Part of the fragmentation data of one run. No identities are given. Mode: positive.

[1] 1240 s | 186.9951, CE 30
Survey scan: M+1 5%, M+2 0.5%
104.9927:1.00

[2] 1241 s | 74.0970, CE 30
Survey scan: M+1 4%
56.0502:0.06
57.0342:0.03
57.0454:0.02
74.0971:1.00

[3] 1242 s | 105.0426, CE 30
60.0814:0.77
61.0848:1.00
79.9881:0.48
84.0452:0.45
103.0547:0.57

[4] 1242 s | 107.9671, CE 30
51.9843:0.22
80.0499:0.80
81.0452:1.00
99.9634:0.26

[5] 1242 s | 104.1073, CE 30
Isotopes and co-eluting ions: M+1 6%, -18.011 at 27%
58.0658:0.10
60.0815:0.23
104.1074:1.00

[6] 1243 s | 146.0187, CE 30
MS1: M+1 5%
57.0341:1.00
69.0340:0.28
72.0449:0.25
82.0655:0.30
86.0606:0.41
87.0445:0.48
94.9775:0.29
110.0602:0.31
128.0706:0.27

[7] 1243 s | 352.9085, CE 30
85.8859:0.11
104.9930:0.09
121.1126:0.09
185.9599:0.11
220.0888:0.09
249.7348:0.10
271.2452:0.09
334.0373:0.10
334.8988:0.11
352.9090:1.00

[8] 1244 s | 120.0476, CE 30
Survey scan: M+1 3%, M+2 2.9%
78.0011:0.01
96.0116:0.27
96.9956:0.05
100.0217:0.01
102.0373:0.04
120.0478:1.00

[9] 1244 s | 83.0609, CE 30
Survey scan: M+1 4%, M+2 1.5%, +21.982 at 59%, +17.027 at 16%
55.0550:0.01
56.0502:0.04
83.0609:1.00

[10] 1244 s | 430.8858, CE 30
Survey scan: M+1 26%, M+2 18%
50.0069:0.06
82.9846:0.07
98.9116:0.06
108.9022:0.07
142.9323:0.07
276.2472:0.08
300.0017:0.07
373.0132:0.07
412.8754:0.40
430.8859:1.00

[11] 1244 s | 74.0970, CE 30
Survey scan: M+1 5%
56.0502:0.06
57.0342:0.03
57.0454:0.02
74.0971:1.00

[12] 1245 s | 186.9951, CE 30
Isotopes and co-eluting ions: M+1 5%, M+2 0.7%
104.9927:1.00

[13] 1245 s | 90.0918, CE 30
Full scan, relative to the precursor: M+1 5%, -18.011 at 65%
70.0657:0.07
72.0814:1.00
90.0918:0.52

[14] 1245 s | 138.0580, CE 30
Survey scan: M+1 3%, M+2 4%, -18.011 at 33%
78.9851:0.10
96.0115:0.07
96.9956:0.33
120.0477:1.00
138.0550:0.05

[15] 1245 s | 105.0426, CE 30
61.0848:1.00
68.8848:0.31
70.0429:0.34
79.0547:0.42
95.0492:0.38
103.0545:0.58

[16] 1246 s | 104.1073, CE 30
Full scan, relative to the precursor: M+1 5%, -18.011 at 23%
58.0658:0.08
60.0814:0.25
104.1073:1.00

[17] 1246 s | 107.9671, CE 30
54.9828:0.21
80.0499:0.64
81.0450:1.00
93.0575:0.26

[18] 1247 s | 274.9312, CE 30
50.0740:0.08
50.9521:0.09
104.9926:0.15
107.9671:1.00
156.9483:0.11
205.0497:0.09
234.0774:0.11
274.9309:0.45

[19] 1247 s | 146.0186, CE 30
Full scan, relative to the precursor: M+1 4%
57.0341:1.00
68.0756:0.28
72.0450:0.45
79.8943:0.30
86.0606:0.53
87.0447:0.56
98.0604:0.35
121.1156:0.43
128.0708:0.38
143.1510:0.33

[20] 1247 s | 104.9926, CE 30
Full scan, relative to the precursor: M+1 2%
56.0537:0.28
58.9249:0.32
59.0694:0.41
60.0815:0.65
61.0848:1.00
76.0935:0.29
104.9929:0.41

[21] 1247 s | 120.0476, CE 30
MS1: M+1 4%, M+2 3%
78.0011:0.02
78.9852:0.01
96.0115:0.25
96.9956:0.05
100.0217:0.01
102.0372:0.03
120.0477:1.00

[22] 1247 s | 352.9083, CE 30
78.0235:0.08
85.8829:0.09
93.0197:0.09
94.9644:0.08
131.0158:0.08
185.9593:0.12
232.2351:0.08
271.2455:0.26
291.7935:0.08
352.9085:1.00

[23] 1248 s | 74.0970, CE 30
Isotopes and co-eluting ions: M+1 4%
56.0501:0.06
57.0341:0.03
57.0454:0.02
74.0970:1.00

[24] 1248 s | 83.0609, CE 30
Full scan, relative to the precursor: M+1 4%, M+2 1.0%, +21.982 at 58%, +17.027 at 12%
55.0549:0.01
56.0501:0.04
83.0609:1.00

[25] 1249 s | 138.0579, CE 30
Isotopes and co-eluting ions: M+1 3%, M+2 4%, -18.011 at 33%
78.9851:0.10
96.0115:0.07
96.9956:0.33
120.0477:1.00
138.0540:0.07

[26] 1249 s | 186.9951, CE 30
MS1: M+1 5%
104.9927:1.00

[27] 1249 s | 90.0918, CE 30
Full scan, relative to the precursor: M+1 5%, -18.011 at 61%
70.0657:0.06
72.0814:1.00
90.0918:0.51

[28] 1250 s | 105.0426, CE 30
59.0690:0.49
60.0813:0.64
61.0848:1.00
77.9885:0.31
103.0543:0.34

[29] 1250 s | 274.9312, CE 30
104.9927:0.13
107.9671:1.00
140.0679:0.11
153.8722:0.08
234.0762:0.11
274.9313:0.48

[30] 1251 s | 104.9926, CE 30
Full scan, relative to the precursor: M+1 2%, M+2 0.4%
54.9142:0.28
58.0659:0.37
59.0691:0.32
60.0814:0.71
61.0847:1.00
71.8862:0.32
79.9307:0.32

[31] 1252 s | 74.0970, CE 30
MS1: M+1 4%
56.0501:0.06
57.0341:0.03
57.0454:0.03
74.0970:1.00

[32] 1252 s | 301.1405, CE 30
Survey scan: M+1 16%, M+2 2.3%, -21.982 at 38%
53.9754:0.04
64.0579:0.04
65.9460:0.04
136.9399:0.44
186.1137:0.04
245.0784:0.08
301.1407:1.00

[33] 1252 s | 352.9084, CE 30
185.9599:0.10
242.7302:0.10
271.2448:0.32
311.2087:0.11
349.0613:0.11
352.9085:1.00

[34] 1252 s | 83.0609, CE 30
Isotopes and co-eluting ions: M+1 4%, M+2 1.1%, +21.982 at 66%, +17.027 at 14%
55.0549:0.01
56.0501:0.05
83.0609:1.00

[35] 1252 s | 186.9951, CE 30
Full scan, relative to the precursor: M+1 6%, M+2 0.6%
104.9926:1.00

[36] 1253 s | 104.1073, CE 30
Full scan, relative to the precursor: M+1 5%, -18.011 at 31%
58.0658:0.09
60.0814:0.23
104.1073:1.00

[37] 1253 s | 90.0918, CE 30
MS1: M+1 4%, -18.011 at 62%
70.0657:0.07
72.0814:1.00
90.0918:0.54

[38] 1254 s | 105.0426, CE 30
59.0691:0.44
60.0814:0.45
61.0848:1.00
79.0171:0.28
79.0546:0.63
85.9516:0.32
89.0854:0.32
95.0498:0.36
101.1189:0.30

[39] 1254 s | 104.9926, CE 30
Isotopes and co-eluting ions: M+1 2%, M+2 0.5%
61.0848:0.98
67.0657:0.71
79.0547:1.00
86.9443:0.71
103.0543:0.71

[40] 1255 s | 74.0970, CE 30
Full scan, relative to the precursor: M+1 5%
56.0501:0.07
57.0341:0.03
57.0454:0.01
74.0970:1.00

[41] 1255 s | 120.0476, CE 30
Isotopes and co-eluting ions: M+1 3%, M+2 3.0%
78.0011:0.02
78.9851:0.01
96.0116:0.26
96.9956:0.06
100.0217:0.01
102.0373:0.03
120.0477:1.00

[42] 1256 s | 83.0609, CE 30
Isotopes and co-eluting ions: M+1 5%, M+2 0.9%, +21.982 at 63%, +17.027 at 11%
55.0549:0.01
56.0502:0.05
83.0610:1.00

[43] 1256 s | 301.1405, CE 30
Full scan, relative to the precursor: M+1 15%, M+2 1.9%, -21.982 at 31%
53.9571:0.05
102.0484:0.04
117.9843:0.04
136.9402:0.30
163.8496:0.05
181.0259:0.04
283.2819:0.08
301.1407:1.00

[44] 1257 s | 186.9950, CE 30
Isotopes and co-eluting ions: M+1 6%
104.9927:1.00

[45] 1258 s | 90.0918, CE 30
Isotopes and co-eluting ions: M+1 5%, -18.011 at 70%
70.0657:0.08
72.0814:1.00
90.0918:0.55

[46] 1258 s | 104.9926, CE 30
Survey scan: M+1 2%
58.9425:0.74
60.0282:0.64
61.0848:0.77
79.0547:0.87
91.8917:0.71
103.0545:1.00

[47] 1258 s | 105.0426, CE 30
60.0813:0.62
61.0848:1.00
79.0547:0.79
100.8668:0.41

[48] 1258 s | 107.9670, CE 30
53.0393:0.58
80.0501:0.75
81.0452:1.00
101.0929:0.31
101.9212:0.36
107.9670:0.38

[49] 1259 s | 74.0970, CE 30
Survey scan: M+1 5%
56.0502:0.06
57.0342:0.03
57.0454:0.01
74.0971:1.00

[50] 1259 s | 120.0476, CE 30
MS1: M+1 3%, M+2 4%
78.0011:0.02
78.9851:0.01
96.0116:0.25
96.9955:0.05
100.0216:0.01
102.0373:0.03
120.0477:1.00

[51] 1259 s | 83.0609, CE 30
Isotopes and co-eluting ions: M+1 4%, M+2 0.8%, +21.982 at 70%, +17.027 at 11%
56.0502:0.04
83.0610:1.00

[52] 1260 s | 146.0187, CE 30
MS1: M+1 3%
57.0342:1.00
68.9450:0.28
72.0449:0.43
87.0445:0.48
98.0600:0.42
98.8756:0.39
119.8871:0.36

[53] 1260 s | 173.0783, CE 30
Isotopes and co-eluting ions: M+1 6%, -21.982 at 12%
57.0705:0.02
57.9998:0.01
85.8818:0.01
86.0968:0.01
109.1012:0.01
130.0861:0.02
130.1590:0.03
132.1019:0.01
171.0996:0.01
173.0784:1.00

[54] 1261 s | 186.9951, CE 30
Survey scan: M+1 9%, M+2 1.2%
104.9926:1.00

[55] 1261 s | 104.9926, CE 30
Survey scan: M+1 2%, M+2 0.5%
57.8922:0.71
61.0847:0.80
63.8914:0.70
66.9946:0.61
79.0547:0.81
104.9928:1.00

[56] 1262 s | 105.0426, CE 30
64.0640:0.82
79.0548:1.00

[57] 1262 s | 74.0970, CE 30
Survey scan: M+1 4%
56.0502:0.06
57.0342:0.03
57.0454:0.01
74.0971:1.00

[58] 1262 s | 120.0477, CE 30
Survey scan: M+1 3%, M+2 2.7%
78.0012:0.02
78.9851:0.01
96.0116:0.25
96.9956:0.06
100.0216:0.01
102.0373:0.03
120.0478:1.00

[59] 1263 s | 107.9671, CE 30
53.0392:0.36
66.0811:0.33
80.0500:1.00
81.0452:0.83

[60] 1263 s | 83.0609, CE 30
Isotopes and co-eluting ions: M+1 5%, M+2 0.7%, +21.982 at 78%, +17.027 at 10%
55.0549:0.01
56.0501:0.05
83.0609:1.00

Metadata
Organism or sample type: Mus musculus
Mass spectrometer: Thermo Q Exactive HF-X Orbitrap
Method: HILIC positive mode
Material: Liver
Treatment: fasting 18 h
Extract: acetonitrile/methanol/water 4/4/2
Genotype: hepatic Pptc7 knockout
Title: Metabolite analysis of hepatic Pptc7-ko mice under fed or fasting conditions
